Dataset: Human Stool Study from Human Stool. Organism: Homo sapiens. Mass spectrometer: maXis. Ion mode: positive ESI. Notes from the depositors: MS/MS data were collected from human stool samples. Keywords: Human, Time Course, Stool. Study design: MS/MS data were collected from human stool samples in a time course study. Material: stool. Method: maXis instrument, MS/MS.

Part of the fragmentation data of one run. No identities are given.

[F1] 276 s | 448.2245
  126.0882   13
  133.0869   15
  141.0668   14
  159.0907   13
  180.1024   70
  181.1013   22
  190.0835   15
  193.0911   14
  201.1237   15
  448.2251   100

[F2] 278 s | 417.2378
  120.0791   35
  133.0841   68
  147.0792   35
  159.0886   100
  160.0722   33
  177.1078   51
  180.1010   67
  199.1058   34
  255.1455   41
  294.1356   33

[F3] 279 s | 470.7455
  140.1062   12
  162.1272   28
  391.1829   10
  432.3450   27
  433.3492   11
  452.7345   15
  461.7416   91
  462.2431   35
  462.7428   16
  470.7458   100

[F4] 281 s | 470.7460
  140.1057   14
  162.1263   36
  163.1306   8
  432.3446   26
  452.7321   14
  453.2435   11
  461.7408   63
  462.2426   34
  462.7430   9
  470.7453   100

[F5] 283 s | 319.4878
  108.0801   67
  124.0749   42
  137.0591   33
  138.0879   34
  162.1260   29
  168.0997   39
  170.9928   25
  180.1007   100
  201.0027   36
  219.0152   34

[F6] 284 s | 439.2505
  120.0808   33
  133.0871   31
  177.1089   21
  180.1008   100
  285.0851   29
  303.0975   34
  378.0963   24
  406.1739   94
  407.1648   30
  424.1827   74

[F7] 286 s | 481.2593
  133.0805   24
  136.0705   21
  173.1268   24
  180.0993   100
  181.1033   22
  442.0999   57
  443.1031   42
  460.1113   31
  461.1137   37
  462.2006   31

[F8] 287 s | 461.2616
  133.0842   59
  144.0785   24
  157.0594   23
  164.0680   17
  168.0994   18
  177.1104   50
  180.0995   100
  207.1123   34
  294.1323   42
  428.0820   39

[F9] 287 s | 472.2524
  130.0630   13
  144.0743   11
  180.0995   22
  347.1657   15
  461.7354   12
  469.2428   19
  469.7505   14
  470.2426   11
  470.7484   17
  472.2538   100

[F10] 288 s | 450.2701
  120.0797   71
  124.0784   38
  130.0662   39
  133.0851   100
  166.0852   50
  171.1107   76
  177.1062   29
  180.1023   79
  188.0700   34
  330.1170   30

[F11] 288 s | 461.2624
  120.0797   35
  133.0853   53
  144.0728   18
  157.0596   20
  177.1110   21
  180.1006   100
  181.1013   32
  207.1123   78
  428.0797   36
  446.0932   35

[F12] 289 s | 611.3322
  133.0839   19
  180.0998   45
  343.1629   42
  344.1689   52
  345.1772   53
  470.2603   34
  486.2564   33
  608.3088   18
  609.3177   32
  611.3278   100

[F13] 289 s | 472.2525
  130.0642   31
  133.0810   14
  180.1014   35
  299.0940   25
  301.1611   17
  347.1687   100
  348.1719   15
  420.1515   14
  470.7359   18
  472.2528   60

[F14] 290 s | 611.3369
  180.0994   19
  343.1611   23
  344.1699   17
  345.1775   60
  346.1808   20
  470.2606   54
  471.2615   24
  486.2542   54
  487.2577   18
  611.3334   100

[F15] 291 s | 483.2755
  102.0694   38
  124.0789   21
  133.0850   100
  144.0750   30
  156.0775   20
  166.0857   28
  177.1101   63
  180.0994   45
  341.1253   19
  466.2930   21

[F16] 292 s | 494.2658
  133.0849   8
  144.0745   6
  166.0873   5
  177.1105   6
  180.1003   16
  221.1356   4
  491.2589   8
  491.7621   9
  492.2528   4
  494.2663   100

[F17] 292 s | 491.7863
  120.0802   44
  133.0839   76
  136.0747   28
  144.0745   41
  164.0334   32
  166.0880   33
  177.1101   66
  180.0999   100
  221.1299   42
  490.2361   29

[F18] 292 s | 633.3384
  133.0834   14
  180.0974   10
  305.1572   10
  343.1625   70
  344.1688   50
  345.1753   10
  630.3281   16
  630.8251   14
  631.3243   14
  633.3346   100

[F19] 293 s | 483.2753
  109.1024   39
  133.0857   98
  144.0779   51
  177.1114   75
  180.1010   100
  221.1342   51
  269.1876   36
  309.1127   42
  438.2959   39
  483.2696   57

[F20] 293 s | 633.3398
  177.1105   20
  180.0997   25
  201.1156   18
  343.1630   70
  344.1700   64
  512.2358   15
  630.3271   22
  630.8295   18
  631.3337   15
  633.3353   100

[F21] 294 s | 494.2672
  120.0799   11
  133.0833   9
  152.0695   11
  164.0348   11
  177.1075   11
  180.0990   32
  491.2509   15
  491.7672   14
  492.2539   12
  494.2661   100

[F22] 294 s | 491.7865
  102.0630   31
  120.0810   36
  133.0850   49
  156.0780   31
  164.0325   48
  166.0875   40
  177.1080   34
  180.1011   100
  185.1633   42
  213.1602   36

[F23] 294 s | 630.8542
  111.0411   33
  133.0845   100
  180.1004   76
  199.0948   36
  221.1308   32
  239.1447   37
  305.1595   34
  331.1718   34
  343.1644   50
  393.2041   33

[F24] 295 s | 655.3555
  111.0429   8
  133.0864   10
  137.0611   6
  180.0996   13
  215.1353   6
  349.1846   8
  652.3411   15
  652.8421   18
  653.3475   18
  655.3502   100

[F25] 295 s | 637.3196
  180.1022   10
  343.1640   74
  344.1715   100
  345.1742   25
  469.2555   15
  470.2610   8
  512.2357   15
  513.2352   8
  635.3045   8
  637.3197   36

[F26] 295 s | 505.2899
  120.0820   17
  133.0855   100
  144.0759   68
  166.0869   20
  177.1102   56
  180.1009   46
  181.1024   14
  221.1344   23
  471.1019   12
  488.1090   21

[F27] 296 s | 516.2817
  133.0861   7
  144.0760   7
  177.1115   5
  180.1007   8
  212.0725   4
  265.1600   3
  513.2761   7
  513.7781   8
  514.2789   5
  516.2812   100

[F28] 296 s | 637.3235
  343.1655   35
  344.1735   100
  345.1761   20
  469.2575   17
  470.2604   5
  512.2386   11
  513.2416   4
  637.3234   33

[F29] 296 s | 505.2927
  102.0673   19
  124.0803   14
  133.0860   100
  144.0768   34
  166.0872   9
  177.1102   55
  178.1149   9
  180.1002   28
  221.1387   11
  243.1175   9

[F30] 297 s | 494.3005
  102.0673   47
  120.0813   30
  124.0808   26
  133.0861   100
  136.0767   23
  155.0992   21
  164.0325   17
  177.1104   56
  180.1014   60
  185.0729   21

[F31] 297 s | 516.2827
  133.0870   5
  144.0762   6
  166.0863   4
  177.1108   7
  180.1006   9
  502.1205   7
  513.2762   9
  513.7756   7
  514.2808   6
  516.2811   100

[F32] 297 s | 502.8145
  133.0855   100
  144.0766   35
  166.0890   18
  177.1114   68
  180.1020   57
  185.1294   17
  199.1218   18
  331.1766   17
  470.0951   17
  501.2623   23

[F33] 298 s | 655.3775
  111.0429   33
  133.0862   98
  175.0969   28
  177.1120   59
  180.1018   47
  199.0950   26
  456.2109   100
  652.3363   38
  652.4422   38
  653.3444   34

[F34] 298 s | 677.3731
  133.0854   9
  177.1109   10
  180.1017   7
  305.1545   7
  393.2128   7
  437.2341   7
  674.3557   13
  674.8572   17
  675.3611   13
  677.3660   100

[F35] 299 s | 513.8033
  102.0684   73
  124.0823   44
  126.0870   32
  133.0867   100
  146.0914   28
  155.0994   44
  166.0892   36
  177.1118   78
  180.1012   74
  512.2714   30

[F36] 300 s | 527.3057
  102.0678   20
  133.0866   100
  144.0765   40
  157.1342   16
  166.0884   23
  177.1118   69
  180.1009   17
  185.1299   20
  221.1382   19
  284.1954   16

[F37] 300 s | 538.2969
  133.0852   7
  144.0780   6
  166.0887   4
  177.1115   6
  180.1022   4
  188.1036   3
  535.2885   7
  535.7880   4
  536.2924   4
  538.2966   100

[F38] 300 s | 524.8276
  102.0668   17
  133.0857   98
  134.0899   18
  144.0765   24
  157.1339   15
  166.0876   24
  177.1105   100
  180.1017   37
  185.1271   25
  221.1403   19

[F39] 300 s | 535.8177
  133.0854   100
  144.0770   76
  166.0889   35
  175.0909   21
  177.1124   93
  180.1011   51
  188.1034   25
  221.1373   24
  277.1003   19
  463.2517   19

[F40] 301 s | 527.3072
  133.0863   100
  144.0768   39
  157.1337   45
  166.0893   25
  177.1122   72
  180.1027   20
  185.1290   52
  221.1371   23
  245.1854   14
  284.1973   22

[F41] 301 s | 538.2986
  120.0797   4
  133.0854   8
  144.0762   9
  166.0894   5
  177.1129   12
  180.1025   5
  221.1373   4
  535.2953   7
  535.7909   6
  538.2986   100

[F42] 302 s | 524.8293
  102.0694   19
  120.0803   15
  124.0783   19
  133.0865   100
  144.0764   21
  157.1324   28
  177.1121   65
  180.1027   46
  185.1291   32
  221.1388   24

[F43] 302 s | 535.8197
  102.0693   28
  133.0864   100
  134.0946   22
  144.0751   46
  166.0882   29
  177.1121   55
  180.1008   71
  221.1394   21
  232.0745   24
  240.1195   21

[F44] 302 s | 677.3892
  111.0452   18
  133.0858   100
  155.0720   25
  177.1111   56
  180.1014   32
  195.1241   15
  199.0955   15
  243.1223   13
  674.3564   16
  675.3748   13

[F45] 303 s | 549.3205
  102.0679   13
  124.0828   14
  133.0861   100
  144.0780   34
  146.0913   9
  166.0896   34
  177.1131   63
  180.1014   35
  188.1023   8
  221.1396   23

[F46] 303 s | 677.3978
  133.0869   100
  134.0875   29
  137.0600   27
  155.0698   29
  177.1118   63
  178.1144   20
  180.1041   30
  195.1235   25
  199.1008   23
  375.2094   21

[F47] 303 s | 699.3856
  133.0867   18
  177.1113   9
  180.1021   7
  349.1824   6
  481.2675   7
  525.2881   6
  696.3763   17
  696.8779   14
  697.3786   10
  699.3810   100

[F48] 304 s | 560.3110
  133.0865   7
  144.0775   5
  166.0899   5
  177.1122   6
  185.1652   4
  188.1024   4
  213.1600   4
  557.3029   4
  557.8063   6
  560.3137   100

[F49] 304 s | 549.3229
  102.0673   12
  124.0826   11
  133.0866   100
  144.0780   49
  155.1002   7
  166.0910   20
  177.1133   70
  180.1023   11
  188.1038   9
  221.1391   17

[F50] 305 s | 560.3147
  133.0878   6
  144.0768   6
  166.0915   4
  177.1126   9
  180.1026   4
  185.1664   6
  213.1608   8
  557.3063   3
  557.8073   5
  560.3143   100

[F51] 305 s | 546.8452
  102.0683   16
  124.0821   21
  133.0869   100
  144.0790   37
  166.0906   14
  177.1138   75
  180.1011   19
  221.1398   16
  240.1075   22
  343.1641   22

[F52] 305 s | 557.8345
  102.0681   37
  133.0867   100
  144.0780   83
  166.0909   35
  168.1029   25
  177.1127   76
  180.1032   48
  188.1045   21
  196.0978   23
  321.1845   20

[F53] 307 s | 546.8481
  120.0814   17
  133.0872   100
  144.0783   31
  166.0924   15
  168.1052   14
  177.1145   48
  180.1045   36
  240.1093   16
  343.1674   18
  344.1733   15

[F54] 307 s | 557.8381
  102.0688   37
  124.0825   31
  133.0875   100
  144.0770   10
  146.0960   17
  155.1001   28
  168.1063   11
  177.1140   55
  180.1047   29
  221.1432   11

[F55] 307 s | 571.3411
  102.0694   13
  133.0878   100
  134.0925   10
  144.0790   36
  155.1019   11
  166.0921   18
  177.1150   74
  180.1056   10
  188.1063   11
  221.1425   16

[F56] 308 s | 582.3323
  133.0874   9
  144.0797   5
  166.0930   4
  177.1148   5
  180.1043   2
  221.1412   3
  579.3253   4
  579.8259   5
  580.3261   2
  582.3329   100

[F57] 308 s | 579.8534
  102.0691   14
  131.0723   10
  133.0879   100
  144.0789   75
  166.0919   46
  168.1031   12
  177.1146   65
  180.1048   24
  188.1054   26
  221.1414   22

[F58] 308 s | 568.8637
  102.0692   15
  124.0821   15
  133.0879   100
  144.0783   55
  166.0932   20
  177.1147   77
  178.1197   8
  180.1043   8
  188.1053   10
  221.1421   14

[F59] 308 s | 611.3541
  301.1602   19
  329.1544   9
  343.1713   23
  344.1776   61
  345.1816   12
  468.2574   100
  469.2601   33
  593.3425   60
  594.3449   30
  611.3560   11

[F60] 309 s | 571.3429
  102.0696   12
  133.0887   100
  134.0923   11
  144.0793   52
  155.1022   11
  166.0930   34
  177.1158   76
  180.1051   13
  188.1061   17
  221.1433   29
